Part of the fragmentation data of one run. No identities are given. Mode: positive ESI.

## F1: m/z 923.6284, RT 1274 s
m/z	intensidade
90.976	0.7
226.952	0.9
639.357	1.3
921.612	1.8
923.628	100.0

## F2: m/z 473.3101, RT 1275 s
m/z	intensidade
200.953	1.0
473.309	100.0

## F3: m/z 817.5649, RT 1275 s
m/z	intensidade
90.976	1.9
226.951	2.6
817.566	100.0

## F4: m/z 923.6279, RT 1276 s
m/z	intensidade
90.977	0.5
226.951	0.9
639.358	1.2
640.360	0.6
921.611	2.4
923.628	100.0

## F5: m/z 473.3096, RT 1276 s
m/z	intensidade
200.954	1.5
311.295	0.9
473.309	100.0

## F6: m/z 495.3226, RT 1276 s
m/z	intensidade
90.977	1.2
226.952	3.6
311.294	0.7
427.316	0.7
495.322	100.0

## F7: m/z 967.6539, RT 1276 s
m/z	intensidade
90.977	1.0
226.950	1.1
683.384	1.6
965.638	5.5
967.654	100.0

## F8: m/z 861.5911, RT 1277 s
m/z	intensidade
226.952	2.7
861.592	100.0

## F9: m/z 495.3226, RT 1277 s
m/z	intensidade
90.977	1.0
158.964	0.7
226.952	3.1
311.295	1.0
495.322	100.0

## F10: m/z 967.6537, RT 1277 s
m/z	intensidade
90.977	1.0
226.952	1.6
683.384	1.7
965.639	4.9
967.655	100.0

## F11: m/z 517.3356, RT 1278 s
m/z	intensidade
311.296	1.6
517.336	100.0

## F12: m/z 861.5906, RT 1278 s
m/z	intensidade
90.978	3.5
226.952	4.6
861.592	100.0

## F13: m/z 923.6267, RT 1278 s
m/z	intensidade
90.977	2.4
226.952	2.2
639.357	1.7
921.609	12.0
923.629	100.0

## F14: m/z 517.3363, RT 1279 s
m/z	intensidade
226.953	1.0
311.296	1.6
312.300	0.5
514.991	0.7
517.336	100.0

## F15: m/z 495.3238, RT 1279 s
m/z	intensidade
90.977	1.3
226.953	3.0
311.295	1.2
495.322	100.0

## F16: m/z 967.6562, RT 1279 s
m/z	intensidade
90.977	1.4
226.952	1.9
965.635	4.7
967.656	100.0

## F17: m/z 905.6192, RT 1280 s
m/z	intensidade
90.977	14.7
158.965	7.4
226.953	13.2
362.929	7.4
430.915	11.6
905.620	100.0

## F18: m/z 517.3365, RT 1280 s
m/z	intensidade
311.295	1.9
517.336	100.0

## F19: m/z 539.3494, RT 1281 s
m/z	intensidade
129.988	1.3
200.953	1.6
226.952	2.2
265.963	4.1
311.295	2.1
539.349	100.0

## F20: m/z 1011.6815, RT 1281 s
m/z	intensidade
90.977	4.9
158.965	3.0
226.952	5.2
1009.647	4.3
1011.682	100.0

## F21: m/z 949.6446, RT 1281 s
m/z	intensidade
90.977	3.3
158.965	3.9
226.952	3.4
947.635	3.6
949.646	100.0

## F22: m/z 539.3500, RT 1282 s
m/z	intensidade
85.998	0.6
90.977	1.1
129.988	1.2
197.975	0.6
200.954	0.8
226.953	1.5
265.964	3.5
311.295	1.8
539.349	100.0

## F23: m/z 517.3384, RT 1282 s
m/z	intensidade
226.953	0.9
242.927	0.8
311.294	1.2
514.989	1.3
517.336	100.0

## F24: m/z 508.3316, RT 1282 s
m/z	intensidade
304.975	2.5
508.331	100.0

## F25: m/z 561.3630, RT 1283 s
m/z	intensidade
560.354	5.9
560.855	4.9
561.362	100.0
561.398	3.5

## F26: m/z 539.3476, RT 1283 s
m/z	intensidade
85.997	0.6
90.977	1.5
129.987	1.3
200.952	1.1
226.952	1.1
265.963	2.4
311.296	2.4
312.298	0.6
508.329	1.0
539.348	100.0

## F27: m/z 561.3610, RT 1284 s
m/z	intensidade
311.295	1.4
530.342	1.2
561.362	100.0

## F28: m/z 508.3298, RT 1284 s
m/z	intensidade
265.964	3.0
508.330	100.0

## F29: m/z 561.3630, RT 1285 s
m/z	intensidade
311.295	2.1
312.300	0.7
530.345	1.4
561.362	100.0

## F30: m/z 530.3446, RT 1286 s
m/z	intensidade
226.952	2.2
530.343	100.0

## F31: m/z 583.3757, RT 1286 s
m/z	intensidade
242.928	3.2
583.375	100.0

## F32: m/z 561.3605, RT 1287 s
m/z	intensidade
311.294	2.1
530.340	1.5
561.361	100.0

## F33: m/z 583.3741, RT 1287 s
m/z	intensidade
90.977	1.5
226.952	1.4
242.927	2.2
311.294	2.0
552.357	2.8
583.374	100.0

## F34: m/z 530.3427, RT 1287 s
m/z	intensidade
226.953	5.7
530.342	100.0

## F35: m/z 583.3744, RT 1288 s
m/z	intensidade
226.951	1.3
242.926	1.8
311.294	2.1
552.356	2.1
583.375	100.0

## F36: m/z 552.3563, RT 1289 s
m/z	intensidade
551.358	9.7
552.356	100.0

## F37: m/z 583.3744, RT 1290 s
m/z	intensidade
226.953	2.8
242.926	2.8
311.294	2.4
552.357	2.3
583.374	100.0

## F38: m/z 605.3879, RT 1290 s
m/z	intensidade
90.977	5.5
129.987	5.2
158.965	2.5
200.952	2.6
226.952	6.9
265.963	14.8
311.296	2.5
574.367	3.2
605.387	100.0

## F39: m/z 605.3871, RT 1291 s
m/z	intensidade
85.998	2.5
90.977	4.9
129.988	3.7
158.964	2.0
226.952	7.7
265.963	13.8
311.295	2.2
574.369	2.3
605.387	100.0

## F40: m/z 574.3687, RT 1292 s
m/z	intensidade
226.952	5.0
265.963	6.0
574.370	100.0

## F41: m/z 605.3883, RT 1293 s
m/z	intensidade
90.977	3.4
129.988	3.2
226.952	6.2
265.963	14.1
311.294	1.9
574.370	3.2
605.388	100.0

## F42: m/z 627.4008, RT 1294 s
m/z	intensidade
90.976	3.4
226.951	6.5
596.381	3.8
627.401	100.0

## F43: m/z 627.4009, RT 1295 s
m/z	intensidade
90.976	3.6
226.952	4.6
596.383	6.3
627.400	100.0

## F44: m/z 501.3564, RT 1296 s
m/z	intensidade
90.977	23.4
158.965	27.7
226.952	61.7
501.356	100.0

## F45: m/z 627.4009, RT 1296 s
m/z	intensidade
226.951	4.2
627.400	100.0

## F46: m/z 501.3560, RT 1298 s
m/z	intensidade
90.977	36.0
158.964	29.9
226.952	74.7
501.356	100.0

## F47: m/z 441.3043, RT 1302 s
m/z	intensidade
315.158	9.4
441.299	100.0

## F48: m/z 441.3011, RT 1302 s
m/z	intensidade
129.989	4.2
315.159	7.5
441.299	100.0

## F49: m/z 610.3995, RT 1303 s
m/z	intensidade
200.953	6.6
227.200	4.6
610.399	100.0

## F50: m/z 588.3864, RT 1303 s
m/z	intensidade
227.201	4.5
588.385	100.0

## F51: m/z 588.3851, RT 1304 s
m/z	intensidade
588.036	5.0
588.385	100.0

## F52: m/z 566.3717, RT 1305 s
m/z	intensidade
90.977	36.0
158.965	7.5
226.952	92.7
227.956	4.4
294.940	5.3
362.928	10.2
566.373	100.0

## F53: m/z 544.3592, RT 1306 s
m/z	intensidade
544.359	100.0

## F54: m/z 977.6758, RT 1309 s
m/z	intensidade
90.977	8.4
226.953	7.6
430.914	4.5
977.676	100.0

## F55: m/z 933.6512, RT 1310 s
m/z	intensidade
90.977	5.5
226.952	6.8
265.964	4.8
933.650	100.0

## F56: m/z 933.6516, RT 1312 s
m/z	intensidade
90.977	6.4
226.952	9.2
233.076	7.6
265.964	4.5
933.651	100.0

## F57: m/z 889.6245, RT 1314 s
m/z	intensidade
226.952	8.0
889.624	100.0

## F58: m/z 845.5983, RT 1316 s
m/z	intensidade
90.976	5.8
158.964	3.2
226.952	7.0
265.964	5.7
845.598	100.0

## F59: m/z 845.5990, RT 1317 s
m/z	intensidade
90.977	4.8
226.953	10.3
265.963	5.3
845.598	100.0

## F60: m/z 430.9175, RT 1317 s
m/z	intensidade
90.977	69.9
158.965	100.0
226.953	96.1
429.321	30.0
429.375	15.1

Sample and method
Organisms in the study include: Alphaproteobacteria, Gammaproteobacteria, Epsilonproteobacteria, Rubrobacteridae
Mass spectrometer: maXis
Study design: Sixty difficult-to-grow marine and terrestrial bacterial strains from four phyla were cultivated and their intracellular metabolomes profiled by LC-MS/MS. The aim was to compare metabolic potential across strains and phyla and pre-select promising producers of novel natural products. The design has one extract per strain and no treatment groups.
Material: bacterial cells
Extract: acetone extract of biomass
Method: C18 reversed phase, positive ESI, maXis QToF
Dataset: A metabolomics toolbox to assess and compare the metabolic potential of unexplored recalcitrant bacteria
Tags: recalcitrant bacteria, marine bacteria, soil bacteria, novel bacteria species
